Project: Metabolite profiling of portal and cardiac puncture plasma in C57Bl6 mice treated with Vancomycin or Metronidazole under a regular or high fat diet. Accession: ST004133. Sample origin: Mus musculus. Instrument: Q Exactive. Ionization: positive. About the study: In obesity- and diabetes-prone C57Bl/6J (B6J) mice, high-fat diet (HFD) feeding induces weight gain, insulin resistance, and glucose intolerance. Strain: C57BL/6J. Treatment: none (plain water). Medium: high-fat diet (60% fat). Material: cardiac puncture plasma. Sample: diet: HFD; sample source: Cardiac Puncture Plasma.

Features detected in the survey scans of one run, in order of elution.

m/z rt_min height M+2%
85.027 8.72 7.0e5 -
114.558 8.72 5.3e5 -
154.035 8.72 3.5e5 -
111.011 8.72 2.3e5 -
205.119 8.73 1.5e6 -
282.098 8.73 2.2e5 -
226.103 8.73 8.6e5 -
145.049 8.73 6.3e5 -
82.537 8.74 4.5e5 -
85.028 8.74 7.8e5 -
129.065 8.76 4.0e5 -
240.179 8.77 3.0e5 -
248.147 8.77 9.0e5 -
170.045 8.77 2.5e5 -
166.052 8.78 2.1e6 -
272.206 8.78 2.7e5 -
262.163 8.78 1.2e6 -
217.103 8.78 2.1e5 -
606.365 8.78 1.6e6 -
196.153 8.78 1.9e5 -
606.867 8.80 8.6e5 -
102.127 8.82 2.8e6 -
147.120 8.82 2.2e6 -
132.137 8.83 2.8e5 -
75.099 8.84 5.1e5 -
84.959 8.84 1.8e6 -
221.168 8.85 2.9e5 -
102.033 8.86 5.9e5 -
280.991 8.86 1.9e5 -
208.038 8.87 1.1e6 -
193.973 8.87 5.9e5 -
84.959 8.87 2.3e6 -
171.004 8.87 2.9e5 -
257.975 8.87 1.9e5 -
162.117 8.88 2.2e6 -
102.033 8.88 9.0e5 -
122.546 8.89 5.8e5 -
391.281 8.89 2.8e5 -
584.854 8.89 2.7e5 -
187.125 8.89 1.9e5 -
152.946 8.89 8.0e5 -
628.879 8.90 1.0e6 -
255.942 8.90 5.6e5 -
273.953 8.90 4.8e5 -
90.525 8.90 3.5e5 -
232.926 8.90 2.4e5 -
160.138 8.90 1.7e5 -
184.093 8.91 2.6e6 -
163.109 8.91 2.2e6 -
200.067 8.91 4.7e5 -
239.147 8.91 3.7e5 -
345.197 8.91 3.1e5 -
214.916 8.91 2.8e5 -
111.038 8.91 9.3e5 -
323.215 8.91 7.3e5 -
129.978 8.91 3.7e5 -
296.968 8.92 3.6e5 -
170.957 8.92 2.6e5 -
125.020 8.92 1.9e5 -
282.903 8.92 1.7e5 -
628.377 8.92 1.6e6 -
168.015 8.93 7.4e5 -
99.531 8.93 3.2e5 -
127.982 8.93 1.9e5 -
181.987 8.93 2.0e5 -
100.111 8.93 2.0e5 -
141.065 8.94 1.4e6 -
90.525 8.95 2.2e5 -
144.999 8.95 2.2e5 -
185.022 8.95 1.4e6 7
145.169 8.95 2.8e5 -
135.101 8.95 3.1e5 -
220.933 8.95 1.7e5 -
243.683 8.96 3.2e5 -
84.959 8.97 2.1e6 -
173.077 8.97 4.5e5 -
243.181 8.97 8.0e5 -
176.163 8.97 6.6e5 -
102.033 8.97 4.1e5 -
118.085 8.98 2.2e6 -
75.099 8.99 5.3e5 -
341.288 8.99 5.3e5 -
606.867 9.00 2.8e5 -
139.097 9.00 1.9e5 -
138.054 9.00 1.8e5 -
102.127 9.01 2.7e6 -
606.365 9.02 4.7e5 -
650.390 9.05 1.2e6 -
81.017 9.05 2.6e5 -
102.127 9.06 2.6e6 -
90.525 9.07 1.7e5 -
119.091 9.08 8.2e5 -
141.071 9.08 3.8e5 -
126.054 9.08 3.0e5 -
273.119 9.09 6.4e5 -
294.211 9.09 7.3e5 -
119.083 9.10 2.1e6 -
156.041 9.10 1.6e6 -
258.142 9.10 2.0e5 -
191.174 9.10 1.7e5 -
202.037 9.10 1.9e5 -
118.091 9.12 1.8e6 -
118.093 9.12 5.8e5 -
276.201 9.13 2.6e6 -
628.879 9.13 2.9e5 -
159.123 9.14 2.0e6 -
672.905 9.15 6.5e5 -
102.127 9.15 2.7e6 -
141.113 9.15 4.2e5 -
100.075 9.15 2.5e5 -
672.403 9.17 9.8e5 -
278.216 9.18 3.3e5 -
217.103 9.18 1.7e5 -
119.089 9.19 1.4e6 -
243.181 9.19 2.9e5 -
162.142 9.20 2.5e5 -
119.089 9.21 6.0e5 -
454.281 9.21 1.8e5 -
229.117 9.22 2.9e5 -
75.099 9.23 4.6e5 -
112.086 9.23 1.1e6 -
174.134 9.25 6.9e5 -
110.581 9.26 2.2e5 -
241.029 9.27 8.2e5 9
650.390 9.27 4.1e5 -
95.060 9.27 2.7e5 -
140.603 9.27 2.0e5 -
140.606 9.28 9.7e5 -
279.202 9.28 7.2e5 -
694.917 9.28 5.3e5 -
293.199 9.29 3.1e5 -
197.100 9.29 1.2e6 -
84.959 9.29 5.8e5 -
371.210 9.30 2.7e5 -
158.091 9.30 2.3e5 -
349.228 9.30 2.4e6 -
694.415 9.30 7.3e5 -
468.956 9.30 2.6e5 -
130.097 9.31 4.5e5 -
132.101 9.31 4.6e5 -
176.115 9.31 1.1e6 -
177.122 9.31 2.7e5 -
132.101 9.32 5.3e5 -
287.140 9.32 4.9e5 7
189.133 9.32 2.7e5 -
84.959 9.34 5.2e5 -
84.959 9.36 4.7e5 -
157.073 9.36 1.7e5 -
110.071 9.37 5.2e5 2
157.079 9.37 1.1e6 -
133.096 9.38 4.5e5 -
178.058 9.39 1.0e6 -
148.042 9.39 3.9e5 -
672.905 9.39 2.4e5 -
102.127 9.41 2.4e6 -
118.086 9.41 1.9e6 -
115.086 9.41 4.1e5 -
89.107 9.42 3.9e5 -
167.012 9.43 2.5e6 -
102.127 9.43 2.4e6 -
116.070 9.43 1.8e6 -
115.086 9.43 5.8e5 -
155.078 9.43 2.2e5 -
716.429 9.44 5.2e5 -
483.632 9.44 3.5e5 -
212.102 9.44 2.8e5 -
118.086 9.45 1.5e6 -
72.080 9.46 9.4e5 -
89.107 9.46 1.4e6 -
694.415 9.50 3.3e5 -
116.070 9.51 1.8e6 10
221.148 9.51 3.2e5 -
178.058 9.52 7.7e5 -
115.086 9.52 6.6e5 -
498.307 9.53 5.7e5 -
185.068 9.53 3.4e5 -
359.161 9.53 1.8e5 -
293.216 9.53 1.7e5 -
131.089 9.54 1.9e6 -
191.076 9.54 6.0e5 -
84.080 9.54 2.0e6 -
129.101 9.54 1.8e6 -
132.076 9.54 4.6e5 -
231.064 9.54 4.4e5 -
125.986 9.55 1.9e6 -
148.109 9.55 1.0e6 -
170.091 9.55 5.6e5 -
738.442 9.55 2.9e5 -
128.070 9.55 1.8e5 -
204.133 9.56 6.7e5 -
248.111 9.56 1.7e5 -
226.115 9.57 3.7e5 -
205.153 9.57 1.9e5 -
217.153 9.57 1.7e5 -
118.064 9.58 2.0e5 -
163.132 9.59 7.8e5 -
498.976 9.59 2.1e5 -
125.985 9.59 1.9e6 -
118.086 9.59 1.1e6 -
246.154 9.60 3.0e5 -
122.071 9.65 2.6e5 -
483.632 9.65 2.0e5 -
109.075 9.65 1.1e6 -
143.996 9.65 4.7e5 -
127.099 9.65 3.0e5 -
716.428 9.65 2.0e5 -
191.138 9.66 5.3e5 -
513.317 9.67 3.6e5 -
144.101 9.69 6.2e5 -
127.105 9.69 8.1e5 -
512.982 9.69 4.6e5 -
139.122 9.69 2.7e5 -
111.039 9.69 1.9e5 -
102.127 9.70 2.5e6 -
122.071 9.70 1.1e6 -
75.099 9.70 4.5e5 -
144.047 9.70 2.4e5 -
145.169 9.70 2.0e5 -
188.127 9.70 7.7e5 -
75.100 9.71 4.2e5 -
167.012 9.73 1.6e6 -
122.071 9.75 4.0e5 -
84.959 9.76 2.9e5 -
527.658 9.80 3.5e5 -
174.159 9.80 3.1e5 -
75.099 9.81 4.5e5 -
413.128 9.82 2.4e5 9
84.959 9.85 3.0e5 -
170.091 9.88 2.6e5 -
276.153 9.89 1.8e5 -
227.112 9.92 5.2e5 -
75.099 9.92 4.6e5 -
542.333 9.93 2.5e5 -
241.153 9.95 7.3e5 -
373.216 9.97 2.2e5 -
143.996 10.00 3.8e5 -
557.007 10.03 1.9e5 -
167.012 10.05 1.2e6 -
75.099 10.05 4.6e5 -
124.086 10.05 1.7e5 -
192.073 10.05 1.9e5 -
124.086 10.07 1.7e5 -
102.127 10.09 2.3e6 -
167.012 10.10 1.2e6 -
75.099 10.10 4.4e5 -
75.100 10.11 4.0e5 -
161.127 10.12 2.7e5 -
84.959 10.14 2.2e5 -
102.127 10.15 2.3e6 -
126.054 10.16 2.0e5 -
102.127 10.18 2.3e6 -
357.210 10.19 2.2e5 -
100.075 10.19 1.8e5 -
128.070 10.20 1.7e5 -
170.091 10.22 7.9e5 -
75.099 10.25 4.5e5 -
84.959 10.25 2.3e5 -
177.122 10.26 1.8e5 -
75.099 10.31 4.3e5 -
125.986 10.33 1.1e6 -
170.091 10.33 3.4e5 -
102.127 10.35 2.2e6 -
125.986 10.36 1.0e6 -
113.107 10.37 2.2e5 -
102.127 10.37 2.2e6 -
175.143 10.38 2.7e6 -
118.086 10.38 2.8e5 -
170.092 10.38 2.3e5 -
113.107 10.39 3.2e5 -
167.012 10.42 1.0e6 -
171.185 10.42 4.2e5 -
102.127 10.42 2.2e6 -
125.986 10.42 1.0e6 -
75.099 10.43 4.2e5 -
125.986 10.47 1.0e6 -
173.077 10.47 3.7e5 -
167.012 10.49 1.0e6 -
75.099 10.49 4.7e5 -
146.164 10.51 2.4e5 -
167.012 10.55 9.9e5 -
102.127 10.56 2.3e6 -
125.986 10.59 9.3e5 -
102.127 10.61 2.2e6 -
104.106 10.61 3.9e5 -
128.070 10.62 1.7e5 -
280.090 10.62 2.6e6 1
241.128 10.63 1.8e6 -
121.068 10.63 3.0e5 -
102.127 10.64 2.2e6 -
100.075 10.66 1.9e5 -
79.021 10.67 2.7e6 -
260.195 10.68 2.0e5 -
102.127 10.73 2.1e6 -
102.127 10.78 2.2e6 -
143.996 10.78 3.1e5 -
167.012 10.79 9.3e5 -
102.127 10.81 2.2e6 -
167.012 10.82 9.0e5 -
102.127 10.84 2.2e6 -
125.986 10.85 9.8e5 -
125.986 10.88 8.9e5 -
128.070 10.91 1.7e5 -
123.593 10.91 2.4e5 -
246.179 10.93 1.2e6 -
123.593 10.94 3.1e5 -
75.099 10.94 4.2e5 -
143.996 10.98 2.8e5 -
205.154 10.99 3.2e5 -
79.021 11.00 2.6e6 -
102.127 11.00 2.3e6 -
75.099 11.01 4.1e5 -
75.099 11.05 4.2e5 -
75.099 11.10 4.4e5 -
79.021 11.10 2.8e6 -
242.640 11.10 6.9e5 -
102.127 11.11 2.2e6 -
128.070 11.12 1.7e5 -
84.959 11.12 2.0e5 -
102.127 11.13 2.2e6 -
125.985 11.13 8.8e5 -
126.054 11.14 2.1e5 -
128.070 11.15 1.7e5 -
125.985 11.19 8.8e5 -
75.099 11.24 4.5e5 -
79.021 11.25 2.5e6 -
184.072 11.26 1.0e6 -
129.101 11.27 7.9e5 -
143.996 11.29 2.8e5 -
125.985 11.32 8.5e5 -
130.086 11.33 2.1e5 -
214.646 11.33 1.8e5 -
125.985 11.34 9.0e5 -
84.959 11.35 1.9e5 -
102.127 11.37 2.2e6 -
79.021 11.39 2.6e6 -
79.021 11.41 2.8e6 -
125.985 11.43 8.8e5 -
75.099 11.43 4.3e5 -
102.127 11.48 2.0e6 -
158.026 11.48 1.2e6 -
163.132 11.49 6.9e5 -
128.070 11.49 1.7e5 -
79.021 11.51 2.7e6 -
357.247 11.53 4.2e5 -
179.127 11.54 1.4e6 -
102.127 11.58 2.0e6 -
75.099 11.58 4.1e5 -
84.959 11.59 1.8e5 -
79.021 11.61 2.8e6 -
102.127 11.61 2.0e6 -
167.012 11.61 8.0e5 -
100.075 11.61 1.7e5 -
143.996 11.62 2.5e5 -
126.054 11.64 2.2e5 -
146.164 11.66 1.5e6 -
75.099 11.69 4.0e5 -
75.099 11.70 3.9e5 -
79.021 11.70 2.7e6 -
102.127 11.75 2.1e6 -
171.148 11.75 5.9e5 -
128.070 11.75 1.7e5 -
143.996 11.75 2.6e5 -
118.064 11.75 1.9e5 -
185.127 11.77 2.3e5 -
125.985 11.83 8.1e5 -
102.127 11.83 2.2e6 -
163.132 11.83 7.0e5 -
75.099 11.83 4.2e5 -
79.021 11.88 2.6e6 -
128.070 11.90 1.8e5 -
79.021 11.91 2.7e6 -
75.099 11.96 4.1e5 -
79.021 11.97 2.3e6 -
125.985 12.01 7.9e5 -
126.054 12.02 2.0e5 -
75.099 12.03 3.8e5 -
75.099 12.05 4.3e5 -
163.132 12.05 7.2e5 -
100.075 12.06 1.9e5 -
163.132 12.08 7.1e5 -
118.064 12.09 1.8e5 -
125.985 12.10 8.2e5 -
128.070 12.12 1.7e5 -
79.021 12.15 2.6e6 -
125.985 12.15 7.7e5 -
118.064 12.15 2.0e5 -
75.099 12.18 4.1e5 -
102.127 12.20 2.1e6 -
125.985 12.20 8.2e5 -
75.100 12.24 3.7e5 -
141.958 12.27 4.3e5 -
128.070 12.27 1.7e5 -
79.021 12.30 2.6e6 -
125.985 12.30 8.0e5 -
143.996 12.30 2.6e5 -
102.127 12.33 2.0e6 -
125.985 12.33 7.7e5 -
102.127 12.38 2.0e6 -
128.070 12.38 1.7e5 -
79.021 12.41 2.5e6 -
